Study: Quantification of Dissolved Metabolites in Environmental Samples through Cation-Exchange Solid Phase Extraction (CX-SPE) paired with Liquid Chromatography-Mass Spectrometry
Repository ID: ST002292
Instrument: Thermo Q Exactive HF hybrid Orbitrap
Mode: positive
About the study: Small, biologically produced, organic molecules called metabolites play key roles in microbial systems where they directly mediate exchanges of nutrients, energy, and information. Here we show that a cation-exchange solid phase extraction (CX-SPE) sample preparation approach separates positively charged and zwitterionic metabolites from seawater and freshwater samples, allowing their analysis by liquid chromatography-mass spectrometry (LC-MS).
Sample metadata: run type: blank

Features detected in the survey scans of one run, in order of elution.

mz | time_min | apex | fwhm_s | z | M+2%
170.129 | 7.10 | 1.9e4 | 12 | - | -
141.102 | 7.10 | 1.8e4 | 16 | - | -
105.034 | 7.10 | 1.8e4 | 19 | - | -
506.225 | 7.10 | 1.6e4 | 26 | - | -
68.462 | 7.10 | 1.5e4 | 7 | - | -
148.112 | 7.12 | 2.1e4 | 16 | - | -
109.102 | 7.12 | 1.8e4 | 24 | - | -
164.118 | 7.12 | 1.5e4 | 11 | - | -
453.190 | 7.15 | 2.4e4 | 44 | - | -
224.100 | 7.15 | 2.3e4 | 36 | - | -
229.199 | 7.15 | 2.1e4 | 25 | - | -
317.171 | 7.15 | 2.1e4 | 26 | - | -
82.053 | 7.15 | 1.9e4 | 7 | - | -
158.096 | 7.15 | 1.8e4 | 8 | - | -
167.082 | 7.15 | 1.7e4 | 13 | - | -
134.097 | 7.15 | 1.4e4 | 10 | - | -
259.165 | 7.15 | 1.3e4 | 8 | - | -
371.092 | 7.17 | 2.6e4 | 169 | - | -
312.040 | 7.17 | 1.9e4 | 14 | - | -
523.231 | 7.17 | 1.5e4 | 9 | - | -
412.992 | 7.18 | 2.1e4 | 32 | - | -
462.143 | 7.18 | 2.0e4 | 30 | - | -
312.144 | 7.18 | 1.8e4 | 15 | - | -
366.211 | 7.18 | 1.8e4 | 16 | - | -
90.055 | 7.18 | 1.8e4 | 10 | - | -
345.180 | 7.18 | 1.7e4 | 7 | - | -
152.071 | 7.20 | 2.9e4 | 36 | - | -
139.098 | 7.20 | 2.3e4 | 13 | - | -
209.128 | 7.20 | 2.0e4 | 9 | - | -
198.112 | 7.20 | 1.7e4 | 6 | - | -
104.107 | 7.20 | 1.7e4 | 6 | - | -
474.646 | 7.21 | 2.5e4 | 19 | - | -
113.084 | 7.21 | 2.4e4 | 54 | - | -
403.234 | 7.21 | 2.4e4 | 18 | - | -
207.124 | 7.21 | 2.3e4 | 82 | - | -
244.118 | 7.21 | 1.9e4 | 11 | - | -
198.185 | 7.23 | 2.5e4 | 15 | - | -
551.210 | 7.23 | 2.4e4 | 25 | - | -
140.071 | 7.23 | 1.9e4 | 26 | - | -
180.113 | 7.23 | 1.7e4 | 8 | - | -
212.900 | 7.25 | 4.4e4 | 9 | - | -
368.600 | 7.25 | 3.8e4 | 36 | - | -
227.284 | 7.25 | 2.1e4 | 27 | - | -
202.108 | 7.25 | 2.0e4 | 10 | - | -
67.030 | 7.25 | 2.0e4 | 10 | - | -
297.160 | 7.25 | 1.8e4 | 14 | - | -
245.150 | 7.25 | 1.8e4 | 8 | - | -
217.107 | 7.25 | 1.8e4 | 25 | - | -
166.050 | 7.25 | 1.7e4 | 13 | - | -
103.956 | 7.25 | 1.5e4 | 13 | - | -
146.081 | 7.26 | 3.8e4 | 32 | - | -
590.064 | 7.26 | 2.9e4 | 23 | - | -
252.025 | 7.26 | 1.8e4 | 14 | - | -
154.050 | 7.26 | 1.8e4 | 25 | - | -
101.108 | 7.26 | 1.8e4 | 5 | - | -
288.144 | 7.26 | 1.5e4 | 12 | - | -
431.385 | 7.26 | 1.5e4 | 7 | - | -
214.126 | 7.28 | 5.8e4 | 200 | - | -
506.205 | 7.28 | 3.7e4 | 119 | - | -
250.941 | 7.28 | 2.1e4 | 21 | - | -
294.133 | 7.28 | 2.1e4 | 9 | - | -
680.994 | 7.28 | 1.9e4 | 13 | - | -
149.060 | 7.28 | 1.8e4 | 9 | - | -
160.080 | 7.28 | 1.5e4 | 7 | - | -
580.687 | 7.29 | 3.0e4 | 21 | - | -
163.087 | 7.29 | 2.3e4 | 26 | - | -
235.108 | 7.29 | 1.9e4 | 17 | - | -
319.054 | 7.29 | 1.8e4 | 21 | - | -
245.095 | 7.29 | 1.8e4 | 12 | - | -
161.096 | 7.29 | 1.6e4 | 8 | - | -
430.020 | 7.31 | 1.8e4 | 7 | - | -
371.229 | 7.31 | 1.5e4 | 8 | - | -
156.102 | 7.32 | 1.9e4 | 9 | - | -
146.118 | 7.32 | 1.7e4 | 11 | - | -
167.118 | 7.32 | 1.6e4 | 9 | - | -
166.086 | 7.34 | 2.4e4 | 39 | - | -
216.096 | 7.34 | 2.1e4 | 8 | - | -
170.097 | 7.34 | 2.1e4 | 5 | - | -
523.231 | 7.34 | 2.0e4 | 4 | - | -
175.098 | 7.34 | 1.9e4 | 8 | - | -
138.055 | 7.34 | 1.8e4 | 30 | - | -
579.688 | 7.35 | 4.2e4 | 67 | - | -
111.044 | 7.35 | 4.0e4 | 30 | - | -
714.211 | 7.35 | 2.2e4 | 23 | - | -
540.534 | 7.35 | 2.0e4 | 15 | - | -
158.096 | 7.35 | 1.7e4 | 8 | - | -
284.197 | 7.35 | 1.7e4 | 6 | - | -
115.050 | 7.35 | 1.6e4 | 13 | - | -
94.053 | 7.37 | 2.2e4 | 23 | - | -
108.081 | 7.37 | 2.1e4 | 11 | - | -
148.112 | 7.37 | 2.0e4 | 7 | - | -
82.945 | 7.37 | 1.6e4 | 4 | - | -
240.142 | 7.37 | 1.4e4 | 7 | - | -
399.347 | 7.39 | 2.0e4 | 7 | - | -
82.053 | 7.39 | 1.7e4 | 10 | - | -
335.158 | 7.40 | 2.5e4 | 26 | - | -
117.049 | 7.40 | 2.3e4 | 8 | - | -
196.097 | 7.40 | 1.8e4 | 6 | - | -
135.044 | 7.42 | 2.4e4 | 18 | - | -
561.082 | 7.42 | 2.3e4 | 29 | - | -
456.156 | 7.42 | 2.3e4 | 22 | - | -
121.029 | 7.42 | 2.2e4 | 11 | - | -
564.259 | 7.42 | 2.1e4 | 25 | - | -
399.972 | 7.42 | 1.8e4 | 10 | - | -
98.060 | 7.42 | 1.7e4 | 24 | - | -
105.034 | 7.42 | 1.7e4 | 7 | - | -
240.232 | 7.42 | 1.5e4 | 9 | - | -
245.149 | 7.42 | 1.5e4 | 6 | - | -
477.226 | 7.43 | 3.2e4 | 34 | - | -
227.281 | 7.43 | 2.8e4 | 11 | - | -
168.063 | 7.43 | 2.5e4 | 17 | - | -
580.190 | 7.43 | 2.3e4 | 11 | - | -
406.056 | 7.43 | 1.9e4 | 16 | - | -
521.216 | 7.43 | 1.8e4 | 7 | - | -
128.071 | 7.45 | 6.9e4 | 25 | - | -
233.915 | 7.45 | 2.9e4 | 56 | - | -
216.066 | 7.45 | 2.9e4 | 37 | - | -
158.118 | 7.45 | 2.6e4 | 107 | - | -
198.149 | 7.45 | 2.4e4 | 11 | - | -
154.086 | 7.45 | 2.2e4 | 15 | - | -
314.017 | 7.45 | 2.2e4 | 11 | - | -
185.128 | 7.45 | 2.2e4 | 12 | - | -
88.022 | 7.45 | 2.0e4 | 20 | - | -
452.321 | 7.45 | 2.0e4 | 12 | - | -
136.021 | 7.46 | 5.7e4 | 4 | - | -
215.103 | 7.46 | 3.4e4 | 119 | - | -
235.913 | 7.46 | 3.1e4 | 10 | - | -
261.121 | 7.46 | 2.6e4 | 35 | - | -
680.994 | 7.46 | 1.9e4 | 7 | - | -
108.056 | 7.46 | 1.9e4 | 9 | - | -
326.160 | 7.46 | 1.8e4 | 7 | - | -
155.081 | 7.48 | 1.9e4 | 11 | - | -
369.599 | 7.48 | 1.9e4 | 8 | - | -
397.398 | 7.49 | 2.1e4 | 14 | - | -
153.066 | 7.49 | 1.9e4 | 8 | - | -
89.060 | 7.49 | 1.5e4 | 7 | - | -
252.025 | 7.51 | 2.2e4 | 8 | - | -
272.152 | 7.51 | 2.2e4 | 6 | - | -
112.040 | 7.51 | 2.1e4 | 13 | - | -
138.969 | 7.51 | 1.8e4 | 9 | - | -
167.081 | 7.51 | 1.7e4 | 7 | - | -
181.108 | 7.51 | 1.6e4 | 9 | - | -
160.108 | 7.53 | 2.5e4 | 36 | - | -
144.081 | 7.53 | 2.4e4 | 10 | - | -
137.071 | 7.53 | 2.1e4 | 4 | - | -
150.091 | 7.53 | 2.0e4 | 19 | - | -
104.969 | 7.54 | 4.1e4 | 16 | - | -
410.183 | 7.54 | 3.4e4 | 90 | - | -
477.226 | 7.54 | 2.4e4 | 12 | - | -
85.040 | 7.54 | 2.3e4 | 23 | - | -
371.229 | 7.54 | 2.2e4 | 11 | - | -
278.903 | 7.54 | 2.0e4 | 20 | - | -
113.084 | 7.54 | 1.9e4 | 17 | - | -
136.022 | 7.56 | 5.5e4 | 20 | - | -
379.172 | 7.56 | 3.8e4 | 34 | - | -
107.071 | 7.56 | 3.0e4 | 37 | - | -
180.831 | 7.56 | 2.8e4 | 8 | - | -
352.047 | 7.56 | 2.7e4 | 40 | - | -
179.118 | 7.56 | 2.6e4 | 39 | - | -
189.073 | 7.56 | 2.1e4 | 14 | - | -
216.124 | 7.56 | 2.1e4 | 15 | - | -
240.068 | 7.57 | 6.8e4 | 16 | - | -
127.050 | 7.57 | 5.6e4 | 14 | - | -
232.062 | 7.57 | 4.2e4 | 86 | - | -
112.062 | 7.57 | 3.9e4 | 20 | - | -
126.077 | 7.57 | 3.2e4 | 6 | - | -
427.154 | 7.57 | 2.6e4 | 41 | - | -
345.181 | 7.57 | 2.4e4 | 12 | - | -
137.107 | 7.57 | 2.3e4 | 46 | - | -
314.017 | 7.57 | 2.2e4 | 6 | - | -
164.107 | 7.57 | 2.1e4 | 16 | - | -
657.255 | 7.59 | 3.5e4 | 87 | - | -
109.040 | 7.59 | 3.2e4 | 15 | - | -
110.080 | 7.59 | 2.5e4 | 34 | - | -
115.051 | 7.59 | 1.5e4 | 7 | - | -
140.034 | 7.60 | 7.1e4 | 15 | - | -
136.994 | 7.60 | 4.4e4 | 16 | - | -
90.916 | 7.60 | 3.6e4 | 12 | - | -
216.096 | 7.60 | 3.4e4 | 39 | - | -
279.159 | 7.60 | 3.2e4 | 141 | - | -
134.071 | 7.60 | 3.2e4 | 37 | - | -
447.691 | 7.60 | 3.0e4 | 34 | - | -
117.102 | 7.60 | 2.6e4 | 18 | - | -
126.055 | 7.60 | 2.1e4 | 11 | - | -
62.471 | 7.60 | 1.8e4 | 10 | - | -
156.102 | 7.60 | 1.7e4 | 9 | - | -
271.145 | 7.60 | 1.6e4 | 6 | - | -
150.964 | 7.62 | 6.1e4 | 12 | - | -
141.066 | 7.62 | 4.5e4 | 21 | - | -
163.001 | 7.62 | 3.9e4 | 18 | - | -
106.948 | 7.62 | 3.8e4 | 13 | - | -
120.056 | 7.62 | 3.1e4 | 27 | - | -
128.107 | 7.62 | 3.1e4 | 41 | - | -
466.990 | 7.62 | 2.9e4 | 60 | - | -
131.162 | 7.62 | 2.8e4 | 28 | - | -
572.134 | 7.62 | 2.3e4 | 11 | - | -
97.051 | 7.62 | 2.1e4 | 5 | - | -
233.915 | 7.62 | 2.0e4 | 24 | - | -
240.232 | 7.62 | 1.6e4 | 8 | - | -
318.170 | 7.63 | 3.7e4 | 22 | - | -
